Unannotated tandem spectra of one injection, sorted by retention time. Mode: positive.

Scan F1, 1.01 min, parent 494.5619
mz: 226.9485; 296.2609; 315.1414; 327.2513; 410.1173; 411.2249; 413.2659; 423.3081; 453.1892; 453.2666; 471.1889; 473.2736; 479.3960; 491.2955; 491.3285; 491.4091; 492.2616; 492.3077; 492.4034; 492.5426; 492.8271; 494.5654
rel_int: 4; 2; 2; 4; 2; 2; 3; 2; 2; 3; 2; 2; 3; 8; 6; 8; 4; 5; 9; 2; 2; 100

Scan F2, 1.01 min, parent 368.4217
mz: 139.0496; 210.0275; 215.9728; 251.1181; 264.8167; 268.2610; 278.9589; 301.2041; 313.3608; 324.3235; 325.3310; 342.8261; 366.1098; 366.1384; 366.2518; 368.4243
rel_int: 3; 2; 2; 3; 2; 3; 2; 2; 2; 6; 4; 2; 2; 2; 2; 100

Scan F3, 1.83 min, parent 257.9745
mz: 67.0112; 83.0111; 101.9491; 102.9332; 112.0511; 124.9916; 125.1341; 134.9562; 150.9452; 156.9626; 165.1653; 167.0711; 178.9453; 180.9430; 190.1656; 196.9548; 198.9215; 198.9532; 206.1262; 207.1761; 219.9599; 238.0687
rel_int: 12; 14; 13; 10; 13; 11; 11; 41; 12; 12; 11; 11; 100; 11; 10; 46; 12; 10; 12; 13; 12; 12

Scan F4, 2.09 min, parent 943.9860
mz: 235.0660; 291.1859; 315.0896; 328.8405; 413.4411; 437.9271; 451.4823; 566.6890; 729.1879; 736.4980; 772.8796; 775.6650; 804.0322; 810.4385; 845.2684; 897.2023; 910.4127; 943.9894
rel_int: 7; 6; 6; 5; 6; 5; 7; 7; 6; 7; 6; 5; 5; 10; 8; 5; 6; 100

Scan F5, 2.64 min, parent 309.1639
mz: 104.0610; 147.1188; 162.9680; 163.0748; 168.1068; 209.1141; 210.0794; 216.9948; 230.9618; 232.9586; 233.0736; 248.9786; 249.1320; 250.9730; 255.1869; 261.1472; 263.1295; 270.2593; 277.1569; 291.1566; 307.1484; 309.1671
rel_int: 8; 9; 12; 8; 8; 9; 9; 8; 30; 9; 13; 8; 10; 11; 9; 14; 8; 10; 9; 13; 43; 100

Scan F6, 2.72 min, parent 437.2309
mz: 107.0832; 148.9106; 186.0078; 189.1641; 195.0448; 258.1011; 262.7063; 273.2185; 281.0170; 285.0649; 285.1220; 289.1316; 294.1001; 295.9905; 312.0624; 316.1255; 330.0941; 338.0967; 343.0585; 399.3199; 429.9551; 437.2347
rel_int: 2; 2; 2; 2; 2; 2; 3; 2; 3; 2; 2; 2; 2; 2; 2; 2; 3; 2; 2; 3; 2; 100

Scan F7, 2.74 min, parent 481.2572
mz: 164.0343; 165.0555; 183.0422; 217.1063; 225.0033; 247.0852; 259.1187; 265.1393; 275.1628; 277.1073; 297.0974; 309.1621; 310.1668; 323.2192; 347.1214; 359.6803; 362.0658; 381.1969; 408.8087; 418.1159; 435.0416; 481.2591
rel_int: 5; 4; 4; 5; 5; 5; 5; 4; 4; 4; 4; 5; 5; 5; 4; 5; 5; 5; 4; 4; 4; 100

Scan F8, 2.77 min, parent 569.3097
mz: 137.0597; 171.0717; 233.1507; 244.0940; 251.0866; 270.1285; 275.1257; 289.1382; 291.1537; 293.1714; 295.1637; 301.1132; 303.1065; 305.1384; 309.1651; 325.1630; 362.1075; 411.0531; 448.0047; 566.2892; 567.2747; 569.3130
rel_int: 7; 8; 6; 7; 7; 8; 7; 10; 14; 16; 6; 7; 10; 18; 21; 14; 7; 8; 7; 9; 10; 100

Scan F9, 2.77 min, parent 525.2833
mz: 144.9557; 149.1340; 179.0923; 187.1195; 211.0874; 263.1248; 268.0946; 275.1595; 281.1344; 295.1214; 307.1459; 309.1706; 323.1469; 325.1600; 335.0480; 363.1420; 387.6743; 436.6952; 445.1071; 498.4311; 523.2822; 525.2850
rel_int: 8; 16; 10; 8; 8; 9; 9; 9; 14; 11; 12; 15; 13; 14; 9; 8; 9; 8; 8; 8; 8; 100

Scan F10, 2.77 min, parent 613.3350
mz: 171.0507; 211.0643; 253.1374; 275.1331; 281.1571; 291.1497; 303.1172; 305.1426; 307.1006; 307.1518; 308.3749; 309.1661; 310.1696; 321.1267; 323.1485; 325.1609; 331.0891; 351.1747; 362.3915; 610.3160; 611.3151; 613.3380
rel_int: 7; 6; 7; 6; 8; 12; 6; 11; 6; 7; 7; 52; 11; 14; 9; 20; 7; 8; 7; 7; 9; 100

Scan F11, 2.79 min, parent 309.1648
mz: 145.1019; 147.0084; 161.0927; 166.0935; 178.0923; 188.1282; 191.1043; 193.0833; 209.1142; 215.1026; 216.1055; 233.1127; 249.1496; 251.1221; 261.1458; 262.1508; 263.1591; 277.1385; 291.1557; 292.1647; 307.1509; 309.1666
rel_int: 2; 1; 2; 2; 2; 1; 2; 3; 4; 2; 2; 2; 2; 2; 1; 4; 6; 1; 5; 2; 17; 100

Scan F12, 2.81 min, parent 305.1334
mz: 123.0789; 133.0647; 133.1000; 143.1062; 145.1053; 167.0275; 177.0872; 187.0760; 206.0978; 211.0585; 219.0971; 227.1021; 233.1447; 235.1651; 259.1307; 263.1258; 269.1123; 275.1256; 287.1255; 289.1402; 303.1192; 305.1363
rel_int: 8; 8; 9; 8; 9; 7; 7; 7; 8; 7; 7; 8; 7; 7; 12; 9; 9; 7; 8; 12; 40; 100

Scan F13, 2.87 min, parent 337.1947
mz: 91.0498; 153.0525; 157.0987; 159.1168; 188.0517; 199.1053; 217.1181; 231.8823; 234.8098; 245.0670; 257.1252; 261.0927; 263.1248; 275.1257; 279.1002; 279.1235; 300.2775; 317.1064; 335.1096; 335.1413; 335.1797; 337.1976
rel_int: 9; 8; 8; 12; 9; 12; 12; 9; 8; 9; 8; 9; 11; 12; 9; 9; 23; 10; 18; 40; 22; 100

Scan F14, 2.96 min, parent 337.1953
mz: 159.1167; 179.1046; 189.0874; 207.0608; 217.1199; 218.1200; 221.0590; 223.0562; 233.1126; 257.1177; 259.0954; 263.1232; 275.1631; 278.0950; 279.1017; 279.1550; 291.1927; 300.2796; 335.1014; 335.1287; 335.1807; 337.1968
rel_int: 5; 5; 3; 4; 9; 4; 4; 5; 3; 4; 3; 3; 3; 5; 8; 4; 3; 3; 6; 5; 20; 100

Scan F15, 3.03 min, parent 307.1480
mz: 106.0744; 107.0883; 136.0852; 137.0565; 147.0720; 161.0708; 177.0389; 189.0835; 192.1152; 209.1546; 221.1126; 222.1199; 231.1344; 242.1301; 257.1303; 271.1419; 289.1065; 289.1383; 292.1604; 305.1345; 305.1702; 307.1508
rel_int: 11; 13; 12; 11; 11; 11; 12; 18; 12; 18; 11; 13; 16; 11; 12; 16; 15; 17; 11; 65; 15; 100

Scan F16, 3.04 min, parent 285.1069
mz: 103.0525; 121.0655; 133.1016; 135.0788; 143.0869; 147.1189; 161.0946; 162.1029; 170.1152; 184.0209; 185.1312; 199.0984; 215.1374; 219.1019; 225.1167; 229.1267; 249.1428; 267.1567; 270.1384; 283.1101; 283.1490; 285.1084
rel_int: 8; 9; 6; 7; 8; 8; 7; 9; 6; 6; 9; 6; 6; 8; 6; 6; 7; 6; 5; 6; 12; 100

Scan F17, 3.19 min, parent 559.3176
mz: 143.1111; 161.0909; 261.1467; 263.1197; 265.1413; 271.0844; 271.1313; 275.1556; 279.1794; 289.1367; 291.1540; 292.1596; 293.1667; 295.1641; 305.1374; 309.1663; 319.1913; 321.1424; 321.2038; 325.1697; 557.2719; 559.3161
rel_int: 6; 6; 6; 8; 12; 5; 5; 6; 7; 14; 100; 29; 7; 6; 9; 8; 6; 5; 14; 6; 10; 10

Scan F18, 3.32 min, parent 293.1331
mz: 124.9917; 125.0495; 142.0958; 157.0989; 160.1319; 161.0577; 162.0623; 175.0708; 181.1183; 191.1059; 193.0798; 199.1630; 203.0732; 215.1419; 218.0868; 219.0897; 247.1571; 257.0981; 266.1008; 273.0711; 291.1541; 293.1358
rel_int: 12; 9; 8; 11; 10; 100; 12; 23; 17; 11; 11; 8; 12; 11; 11; 12; 11; 9; 8; 10; 71; 34

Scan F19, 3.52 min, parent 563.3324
mz: 132.0939; 134.0475; 151.0724; 165.1270; 166.1028; 173.0938; 177.0844; 191.1427; 199.1433; 232.1368; 251.1370; 265.1387; 271.1313; 275.1769; 297.0930; 325.0764; 379.0046; 386.9848; 510.2273; 527.2356; 561.2774; 563.3354
rel_int: 11; 13; 11; 15; 11; 14; 11; 11; 11; 16; 10; 15; 21; 11; 11; 13; 11; 10; 10; 11; 15; 100

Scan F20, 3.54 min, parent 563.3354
mz: 109.1004; 119.0478; 124.9005; 158.9711; 163.1137; 175.1117; 210.0968; 235.1667; 256.0906; 269.1236; 271.1253; 290.0899; 298.1170; 303.1549; 305.0811; 314.6763; 316.1962; 323.1524; 414.1535; 528.4948; 561.2687; 563.3380
rel_int: 5; 5; 6; 6; 7; 5; 5; 6; 5; 6; 13; 6; 5; 5; 5; 5; 6; 5; 6; 9; 7; 100

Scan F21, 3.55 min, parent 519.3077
mz: 133.1022; 136.0457; 157.1014; 159.1142; 165.0554; 201.0887; 218.0838; 239.0973; 241.0473; 254.1231; 256.0970; 269.1138; 270.1154; 271.1303; 273.0993; 273.1440; 275.1594; 277.1750; 301.0967; 517.2256; 517.2787; 519.3120
rel_int: 8; 7; 11; 8; 8; 9; 8; 9; 8; 10; 8; 20; 9; 37; 7; 38; 13; 9; 11; 15; 11; 100

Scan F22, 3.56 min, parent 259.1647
mz: 105.0695; 107.0839; 135.0802; 145.0996; 163.1102; 173.1304; 177.0898; 179.0310; 179.9502; 181.1214; 187.0270; 187.1113; 187.1495; 193.0763; 197.9774; 203.0492; 214.0411; 232.2187; 247.1414; 249.0976; 257.1475; 259.1658
rel_int: 8; 12; 10; 9; 8; 8; 8; 8; 8; 39; 10; 8; 13; 8; 8; 8; 8; 8; 9; 8; 23; 100

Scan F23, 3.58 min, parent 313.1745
mz: 109.0630; 112.0342; 120.0160; 121.1050; 135.0749; 143.0851; 172.0875; 173.1028; 178.0126; 182.1144; 183.1283; 193.0016; 199.1445; 217.1553; 227.1007; 233.1123; 240.0010; 253.1279; 254.0057; 265.0953; 311.0469; 313.1765
rel_int: 7; 8; 8; 7; 12; 13; 10; 7; 8; 7; 7; 7; 10; 14; 7; 9; 7; 7; 11; 7; 17; 100

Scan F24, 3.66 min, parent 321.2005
mz: 153.0897; 162.9730; 179.1046; 180.9843; 184.0397; 201.0878; 240.9865; 241.0936; 241.1183; 241.1555; 245.0774; 246.0805; 253.1310; 271.1252; 277.1834; 281.1302; 283.1259; 289.0953; 317.8261; 319.1097; 319.1872; 321.2019
rel_int: 11; 15; 7; 12; 7; 10; 28; 7; 10; 6; 31; 7; 7; 7; 8; 7; 9; 7; 7; 6; 48; 100

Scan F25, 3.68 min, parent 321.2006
mz: 119.9419; 123.0789; 161.0606; 162.9726; 163.0747; 180.9860; 189.0901; 191.1041; 198.9972; 201.0871; 240.9902; 241.0256; 241.1206; 242.9804; 245.0772; 246.0830; 261.1315; 275.1659; 319.1469; 319.1854; 319.2220; 321.2026
rel_int: 9; 10; 10; 62; 9; 19; 13; 10; 9; 18; 39; 10; 16; 11; 46; 14; 10; 13; 23; 58; 17; 100

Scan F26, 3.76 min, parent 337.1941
mz: 133.0633; 145.0694; 172.8778; 176.9865; 179.1376; 187.0624; 197.9755; 209.0510; 215.1461; 231.0890; 233.1508; 245.0654; 257.1497; 257.9745; 258.1538; 259.1672; 278.1519; 291.1893; 319.1852; 320.1224; 335.1799; 335.2137
rel_int: 6; 6; 6; 6; 6; 7; 6; 6; 6; 7; 6; 7; 100; 6; 15; 10; 6; 10; 6; 6; 10; 9

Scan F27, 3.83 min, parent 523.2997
mz: 147.0416; 159.0766; 173.0940; 174.0966; 181.0176; 191.0382; 202.0949; 257.1500; 258.1529; 259.1633; 269.1449; 271.1274; 272.1353; 273.1455; 274.1467; 287.1405; 288.1429; 305.1477; 365.0839; 367.1159; 402.2083; 517.2349
rel_int: 4; 6; 10; 8; 5; 4; 8; 100; 16; 18; 5; 8; 5; 99; 27; 18; 7; 6; 5; 6; 7; 5

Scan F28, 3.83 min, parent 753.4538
mz: 165.1245; 200.9505; 210.1026; 223.1105; 241.1216; 260.0871; 289.1451; 291.1621; 299.0284; 313.0898; 338.2064; 374.1079; 383.0865; 397.1514; 403.2627; 442.2314; 459.1899; 463.2459; 486.2567; 525.2361; 578.2310; 753.4604
rel_int: 6; 7; 8; 6; 6; 6; 6; 6; 6; 6; 6; 7; 7; 6; 8; 6; 7; 6; 6; 7; 6; 100

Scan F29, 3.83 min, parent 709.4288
mz: 66.9884; 123.1156; 136.0504; 185.1537; 201.0464; 208.1341; 235.1331; 249.1101; 255.1283; 274.1502; 302.1163; 311.0542; 331.1503; 338.2137; 368.3181; 397.1039; 436.7119; 447.0532; 447.2355; 582.0657; 673.1697; 709.4334
rel_int: 5; 5; 4; 5; 4; 4; 4; 4; 5; 4; 4; 5; 4; 5; 4; 7; 5; 6; 7; 5; 4; 100

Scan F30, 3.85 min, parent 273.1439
mz: 97.9691; 101.0580; 130.0797; 131.9933; 134.0337; 143.0819; 149.1324; 159.0761; 173.0932; 174.0984; 175.0458; 179.2307; 201.0884; 202.0970; 203.0977; 233.0838; 248.2533; 257.0023; 257.1107; 271.1309; 271.1663; 273.1453
rel_int: 6; 6; 6; 7; 9; 7; 6; 16; 8; 14; 10; 7; 7; 7; 11; 7; 8; 7; 7; 8; 7; 100

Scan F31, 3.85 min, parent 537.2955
mz: 173.0917; 187.0727; 203.1036; 271.1306; 273.1451; 274.1482; 275.1531; 287.1424; 288.1451; 289.1349; 534.3328; 535.3340
rel_int: 4; 6; 5; 7; 100; 14; 4; 43; 8; 4; 17; 9

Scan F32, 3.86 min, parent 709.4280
mz: 131.0849; 139.0777; 179.1028; 182.9640; 185.1474; 193.9899; 201.0858; 260.0389; 265.1600; 275.0768; 294.1989; 315.2096; 323.1357; 363.0281; 373.2114; 428.1082; 445.2091; 447.2508; 451.1947; 475.6597; 596.3110; 709.4329
rel_int: 2; 2; 2; 2; 2; 2; 3; 2; 2; 3; 2; 2; 2; 2; 2; 2; 2; 2; 2; 2; 2; 100

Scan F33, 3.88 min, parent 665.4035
mz: 121.0626; 137.0456; 171.0820; 173.0713; 186.1609; 201.0829; 203.0235; 223.1353; 254.1286; 294.1135; 299.1245; 352.1411; 397.0653; 399.1470; 399.2176; 401.1037; 405.0468; 405.1105; 414.2101; 507.2655; 615.5726; 665.4076
rel_int: 2; 1; 2; 1; 1; 1; 1; 1; 2; 1; 2; 1; 2; 1; 2; 1; 1; 1; 1; 1; 1; 100

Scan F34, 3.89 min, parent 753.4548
mz: 105.0703; 125.0584; 135.0771; 164.0801; 241.1214; 241.1647; 254.1261; 257.1394; 265.0774; 279.0884; 307.0899; 329.1797; 418.0424; 425.1484; 437.1964; 479.1426; 483.1894; 609.5585; 616.7681; 691.3523; 692.2579; 753.4590
rel_int: 3; 3; 3; 3; 3; 3; 3; 3; 3; 3; 3; 4; 3; 3; 4; 3; 3; 3; 3; 3; 3; 100

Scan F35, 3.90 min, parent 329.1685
mz: 119.0846; 136.0363; 144.0903; 146.0008; 147.0825; 157.0997; 161.0933; 175.0062; 184.0908; 203.0881; 205.1187; 227.0435; 234.1530; 249.0879; 287.1431; 288.1469; 289.1375; 290.1384; 295.1006; 306.1524; 327.1584; 329.1672
rel_int: 8; 7; 6; 6; 6; 6; 6; 7; 7; 6; 6; 6; 7; 6; 100; 31; 15; 9; 7; 9; 24; 35

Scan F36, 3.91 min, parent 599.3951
mz: 115.1136; 119.0846; 133.0815; 159.0137; 173.0948; 178.0708; 185.1528; 186.1566; 247.1381; 272.1304; 317.2314; 329.1398; 331.2228; 333.1899; 335.1191; 337.1949; 410.1596; 468.1758; 519.4908; 533.3351; 541.0148; 599.3950
rel_int: 5; 5; 7; 5; 7; 5; 100; 8; 5; 5; 5; 5; 5; 8; 6; 10; 5; 5; 6; 11; 5; 9

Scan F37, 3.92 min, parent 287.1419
mz: 105.0668; 121.0253; 145.0609; 159.0763; 173.0907; 174.1004; 175.1115; 187.0733; 201.0875; 202.0952; 227.1007; 229.1204; 241.1216; 243.1354; 244.1442; 255.1285; 267.1762; 271.1242; 272.1397; 285.1169; 285.1401; 287.1434
rel_int: 2; 1; 2; 3; 4; 2; 2; 3; 1; 3; 3; 2; 2; 2; 2; 2; 2; 3; 1; 2; 1; 100

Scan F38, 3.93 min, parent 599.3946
mz: 131.0893; 135.0840; 136.0861; 177.1125; 185.1524; 187.1574; 239.1537; 241.1244; 248.0713; 265.1677; 271.1292; 287.1398; 307.1491; 315.0982; 333.1558; 335.1228; 337.1512; 347.1952; 351.1072; 459.2833; 533.3152; 596.3555
rel_int: 8; 9; 8; 9; 100; 8; 9; 8; 9; 9; 9; 8; 15; 8; 8; 13; 11; 8; 9; 11; 14; 11

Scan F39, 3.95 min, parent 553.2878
mz: 173.0910; 185.1533; 271.1273; 287.1429; 288.1446; 289.1401; 290.1443; 291.1527
rel_int: 6; 10; 4; 49; 5; 100; 15; 5

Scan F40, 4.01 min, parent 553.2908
mz: 287.1435; 288.1468; 289.1408; 290.1434
rel_int: 52; 8; 100; 18

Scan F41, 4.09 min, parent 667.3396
mz: 188.0872; 189.0902; 205.0888; 215.1402; 219.0724; 244.0569; 249.1447; 265.1569; 281.0302; 281.1504; 288.1389; 293.1724; 345.1647; 346.1693; 441.1690; 517.1489; 534.7503; 553.3282; 563.3255; 603.6084; 637.5958; 665.3940
rel_int: 9; 8; 7; 8; 8; 7; 8; 7; 9; 7; 10; 8; 100; 47; 8; 8; 8; 7; 8; 9; 7; 9

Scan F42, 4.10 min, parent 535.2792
mz: 117.0671; 143.1081; 157.0617; 159.0791; 160.1199; 198.0860; 201.0887; 202.0974; 229.8049; 269.1149; 271.1290; 272.1307; 273.1425; 274.1484; 275.1595; 287.1438; 288.1465; 289.1400; 290.1442; 324.1549; 345.1738; 533.3242
rel_int: 4; 5; 10; 5; 6; 4; 6; 5; 5; 6; 16; 6; 30; 12; 6; 100; 15; 22; 7; 4; 4; 11

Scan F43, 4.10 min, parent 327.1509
mz: 113.0921; 119.0869; 133.0999; 147.0850; 152.0573; 159.1180; 187.1113; 187.1467; 192.8773; 201.1310; 208.1054; 229.1116; 249.1164; 251.1623; 273.0080; 285.1320; 287.1429; 288.1466; 289.1417; 293.1316; 295.1282; 321.1307
rel_int: 4; 4; 5; 4; 4; 5; 4; 4; 5; 4; 5; 5; 4; 4; 5; 5; 100; 15; 9; 7; 4; 5

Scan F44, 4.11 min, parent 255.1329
mz: 121.1051; 123.1165; 133.1012; 134.9616; 147.1138; 149.1316; 159.1160; 162.0193; 178.0828; 181.0846; 187.8716; 190.0876; 195.0821; 196.0828; 203.1782; 209.0980; 211.0643; 215.1794; 218.1623; 253.1255; 253.1672; 255.1347
rel_int: 10; 9; 12; 8; 10; 9; 22; 7; 11; 10; 7; 6; 7; 6; 10; 11; 6; 14; 12; 10; 15; 100

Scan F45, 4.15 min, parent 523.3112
mz: 135.0841; 159.0750; 195.0280; 202.0966; 203.1002; 257.1115; 257.1505; 258.1481; 259.1664; 260.1691; 261.1678; 272.1307; 273.1445; 274.1485; 275.1645; 287.1443; 288.1481; 289.1412; 515.0421
rel_int: 5; 4; 5; 5; 5; 5; 19; 6; 100; 10; 5; 6; 53; 16; 5; 57; 9; 9; 4

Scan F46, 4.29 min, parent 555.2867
mz: 137.0271; 152.9519; 159.0847; 201.0886; 243.1362; 249.1917; 261.1428; 273.1436; 285.1118; 287.1413; 288.1394; 289.1424; 290.1451; 291.1533; 305.1610; 307.1598; 323.1273; 343.1837; 370.1114; 553.2692; 553.3038; 555.2875
rel_int: 9; 9; 9; 11; 12; 9; 12; 16; 9; 32; 16; 100; 13; 14; 14; 10; 11; 10; 10; 9; 24; 17

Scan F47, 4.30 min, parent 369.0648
mz: 95.0871; 116.9767; 141.0704; 145.0670; 157.0748; 173.0931; 177.0844; 205.0590; 214.9884; 239.1785; 242.1083; 265.1018; 269.0501; 273.2875; 287.1432; 288.1472; 289.1402; 289.2837; 291.1574; 296.1342; 303.0683; 303.1861
rel_int: 7; 7; 7; 9; 8; 8; 8; 9; 9; 9; 8; 8; 9; 8; 100; 43; 65; 7; 15; 9; 8; 7

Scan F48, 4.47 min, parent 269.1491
mz: 107.0850; 121.1107; 123.1164; 135.1157; 137.0932; 145.1004; 148.1173; 151.1114; 157.1022; 161.1317; 178.1585; 193.0154; 205.1918; 211.0948; 215.1360; 217.2058; 225.0956; 229.1010; 244.1034; 267.1352; 267.1750; 269.1493
rel_int: 12; 7; 7; 11; 7; 10; 7; 7; 7; 8; 8; 7; 11; 7; 10; 8; 8; 7; 7; 7; 33; 100

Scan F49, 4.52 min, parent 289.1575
mz: 107.0831; 119.0884; 121.0998; 123.0502; 140.0487; 145.0660; 147.0907; 151.0699; 159.0747; 163.1128; 179.0735; 220.1104; 220.9360; 227.1715; 229.1606; 230.1609; 261.1633; 271.1711; 271.2973; 287.1445; 287.1963; 289.1604
rel_int: 6; 6; 5; 6; 6; 5; 6; 8; 11; 6; 5; 6; 7; 8; 10; 6; 5; 7; 6; 45; 57; 100

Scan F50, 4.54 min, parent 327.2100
mz: 95.0851; 109.0672; 115.0197; 125.0228; 139.1129; 153.0454; 159.1092; 180.0576; 187.1115; 193.0763; 219.1784; 237.0044; 244.8752; 259.0546; 259.1474; 261.0379; 265.1342; 277.1469; 285.2787; 287.1429; 288.1475; 327.2108
rel_int: 6; 7; 6; 7; 8; 7; 6; 6; 6; 7; 6; 6; 6; 6; 6; 6; 7; 7; 11; 51; 10; 100

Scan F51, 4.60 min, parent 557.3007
mz: 159.0766; 288.1541; 289.1588; 290.1595; 291.1588; 555.2729
rel_int: 4; 5; 100; 28; 14; 4

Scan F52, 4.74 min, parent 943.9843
mz: 136.0897; 288.1405; 289.1672; 324.0865; 375.2824; 403.1503; 421.0995; 539.2986; 560.2212; 621.1644; 632.9953; 668.7768; 683.9674; 689.1977; 693.8240; 761.2378; 780.5438; 788.8335; 877.0892; 902.1199; 902.7894; 943.9937
rel_int: 9; 11; 8; 9; 8; 10; 9; 13; 8; 8; 9; 8; 9; 9; 11; 9; 9; 8; 8; 8; 8; 100

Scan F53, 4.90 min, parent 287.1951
mz: 107.0872; 113.0603; 117.0735; 124.9849; 152.9863; 159.0777; 160.1350; 163.1434; 164.1133; 170.9519; 175.0753; 175.1458; 177.0632; 178.0762; 192.1510; 197.0481; 217.1678; 223.0996; 270.1152; 271.0581; 285.1797; 287.1972
rel_int: 11; 8; 9; 8; 9; 8; 9; 8; 11; 9; 8; 10; 11; 9; 8; 9; 9; 10; 9; 10; 23; 100

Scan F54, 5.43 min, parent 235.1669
mz: 66.9216; 107.0848; 108.0903; 119.0845; 121.0979; 133.0971; 135.0828; 138.0024; 145.0956; 151.0721; 153.0723; 163.0741; 173.1348; 179.1052; 180.0681; 191.1424; 215.1385; 216.1393; 219.1369; 233.0896; 233.1550; 235.1682
rel_int: 8; 13; 9; 15; 14; 14; 13; 9; 13; 9; 8; 14; 10; 25; 9; 8; 13; 11; 10; 9; 13; 100

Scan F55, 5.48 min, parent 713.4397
mz: 111.1202; 149.0999; 165.1237; 173.1394; 179.1321; 189.0545; 191.1646; 215.0321; 253.1183; 257.1936; 258.1296; 261.1118; 348.1602; 377.1934; 407.0037; 498.2308; 560.8811; 653.7520; 663.3021; 695.3898; 711.3815; 713.4420
rel_int: 19; 10; 10; 10; 12; 10; 10; 9; 11; 10; 11; 14; 10; 11; 9; 10; 9; 12; 10; 11; 10; 100

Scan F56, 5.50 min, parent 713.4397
mz: 123.1141; 155.0707; 165.1242; 166.0975; 194.9555; 207.1319; 215.1428; 217.1626; 273.0667; 273.1490; 297.1793; 306.2114; 307.1733; 365.1618; 385.0918; 391.1059; 393.2262; 414.1773; 439.0766; 503.2582; 591.5668; 713.4446
rel_int: 4; 4; 4; 5; 4; 4; 4; 4; 4; 9; 4; 4; 5; 4; 4; 5; 5; 4; 5; 5; 5; 100

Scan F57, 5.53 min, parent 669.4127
mz: 105.0681; 136.0896; 163.1127; 216.9388; 233.1098; 242.2827; 243.1402; 256.1389; 257.1168; 257.1551; 305.1302; 316.2154; 325.1370; 327.1892; 388.1286; 431.1849; 599.3173; 621.2484; 650.4785; 666.1768; 666.3546; 669.4181
rel_int: 4; 4; 5; 4; 5; 4; 6; 6; 4; 7; 6; 5; 4; 4; 4; 6; 4; 4; 5; 5; 5; 100

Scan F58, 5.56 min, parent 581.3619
mz: 111.0274; 117.1273; 130.9959; 171.0819; 171.1184; 196.1216; 230.1064; 254.1285; 255.1287; 259.1344; 270.1326; 285.1536; 291.1923; 301.1418; 305.1746; 307.0060; 309.9246; 312.1463; 319.0688; 321.0305; 401.0870; 581.3630
rel_int: 13; 10; 9; 13; 10; 11; 10; 11; 10; 10; 10; 12; 10; 10; 11; 11; 11; 11; 10; 11; 11; 100

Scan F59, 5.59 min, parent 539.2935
mz: 161.1009; 165.9462; 173.0749; 179.2173; 215.9376; 227.1035; 254.1269; 256.1477; 271.1287; 272.1330; 287.1212; 289.1443; 291.1615; 373.1420; 404.6902; 433.5066; 469.2659; 480.4742; 498.4890; 498.6082; 509.9988; 537.3340
rel_int: 9; 11; 9; 10; 9; 10; 15; 10; 10; 22; 9; 14; 12; 10; 10; 9; 10; 14; 22; 10; 9; 100

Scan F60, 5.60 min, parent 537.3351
mz: 152.0473; 231.1340; 243.1340; 257.0721; 271.1316; 273.1393; 274.1483; 275.1296; 289.1480; 301.1861; 326.6927; 332.0997; 390.1620; 490.2093; 499.5061; 501.0551; 507.9928; 519.4971; 528.4786; 535.2548; 535.2970; 537.3361
rel_int: 6; 9; 7; 6; 10; 7; 8; 6; 6; 6; 7; 6; 7; 6; 6; 6; 6; 9; 8; 6; 8; 100

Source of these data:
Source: Cyanobacteria
Mass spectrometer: maXis
Preparation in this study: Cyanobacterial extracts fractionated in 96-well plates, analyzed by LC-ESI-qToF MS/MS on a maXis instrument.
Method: LC-ESI-qToF MS/MS, maXis
Project: Cyanobacteria
